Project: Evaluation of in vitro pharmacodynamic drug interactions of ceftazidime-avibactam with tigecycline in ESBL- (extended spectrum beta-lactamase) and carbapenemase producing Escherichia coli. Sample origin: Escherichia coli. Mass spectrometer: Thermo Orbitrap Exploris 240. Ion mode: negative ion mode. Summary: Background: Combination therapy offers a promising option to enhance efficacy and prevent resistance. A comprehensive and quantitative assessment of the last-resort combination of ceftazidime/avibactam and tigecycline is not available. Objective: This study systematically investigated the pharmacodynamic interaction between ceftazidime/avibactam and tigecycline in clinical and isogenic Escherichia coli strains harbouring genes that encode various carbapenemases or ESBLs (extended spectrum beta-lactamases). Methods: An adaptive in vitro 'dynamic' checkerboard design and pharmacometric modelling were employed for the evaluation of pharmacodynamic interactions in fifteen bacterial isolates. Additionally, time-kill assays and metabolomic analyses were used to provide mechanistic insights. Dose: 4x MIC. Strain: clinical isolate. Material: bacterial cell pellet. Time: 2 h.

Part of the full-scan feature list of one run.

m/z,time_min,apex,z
229.156,3.04,7.9e5,1
182.922,3.05,7.9e4,-
146.966,3.06,1.5e6,-
180.924,3.06,1.9e5,-
146.966,3.10,2.1e6,-
125.047,3.10,1.2e5,-
106.041,3.11,1.2e6,-
129.056,3.11,3.0e5,-
217.878,3.11,1.7e5,-
73.030,3.12,9.2e5,-
65.015,3.14,1.2e6,-
107.036,3.14,1.3e5,-
92.026,3.14,1.3e5,-
225.927,3.14,1.0e5,-
90.010,3.14,9.1e4,-
145.052,3.14,8.3e4,-
131.037,3.14,7.9e4,-
130.041,3.14,7.9e4,-
132.057,3.14,7.8e4,-
107.045,3.14,7.7e4,-
171.068,3.14,7.6e4,-
61.018,3.15,2.2e6,-
245.895,3.16,4.7e5,-
129.056,3.16,3.2e5,-
250.892,3.16,2.0e5,-
157.124,3.16,2.0e5,-
162.940,3.16,1.8e5,-
243.899,3.17,1.1e6,-
221.875,3.17,5.9e5,-
210.950,3.17,5.3e5,1
248.894,3.17,3.8e5,-
161.914,3.17,3.8e5,-
198.904,3.17,3.7e5,-
223.873,3.17,3.5e5,-
136.863,3.17,1.6e5,-
159.887,3.17,1.6e5,-
417.873,3.17,1.2e5,-
231.944,3.17,1.2e5,-
433.847,3.17,1.2e5,-
240.902,3.17,8.8e4,-
